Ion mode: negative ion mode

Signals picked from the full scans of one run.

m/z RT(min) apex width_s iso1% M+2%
807.028 4.91 1.8e1 3 - -
1468.158 4.91 1.6e1 3 - -
549.130 4.91 1.4e1 3 - -
740.071 4.92 2.8e1 3 - -
1041.194 4.92 2.6e1 4 - -
723.120 4.92 1.9e1 4 - -
719.229 4.92 1.8e1 6 - -
203.067 4.92 1.7e1 3 - -
152.048 4.92 1.4e1 4 - -
357.133 4.93 3.3e1 6 - -
823.308 4.93 2.5e1 6 - -
509.912 4.93 1.4e1 5 - -
485.994 4.94 2.1e1 3 - -
396.001 4.95 1.3e1 4 - -
463.135 4.96 1.5e1 4 - -
537.331 4.96 1.3e1 5 - -
943.345 4.97 1.9e1 4 - -
807.296 4.97 1.5e1 4 - -
1124.049 4.97 1.2e1 4 - -
789.007 4.97 9.1e0 4 - -
231.934 4.98 3.1e1 5 - -
777.071 4.98 1.8e1 5 - -
787.956 4.98 1.4e1 6 - -
772.036 4.98 1.0e1 5 - -
206.100 4.98 9.1e0 2 - -
718.050 4.99 2.4e1 4 - -
116.007 4.99 2.0e1 3 - -
135.045 4.99 1.9e1 3 - -
121.025 4.99 1.5e1 3 - -
117.930 4.99 1.0e1 7 - -
150.027 4.99 9.1e0 4 - -
1125.058 5.00 2.5e1 4 100 60
617.047 5.00 1.9e1 5 - -
554.914 5.00 1.6e1 4 - -
666.138 5.00 1.2e1 3 - -
763.017 5.00 5.1e0 5 - -
833.986 5.00 5.1e0 4 - -
469.198 5.01 1.6e1 3 - -
819.247 5.02 1.2e1 3 - -
782.142 5.02 4.4e0 3 - -
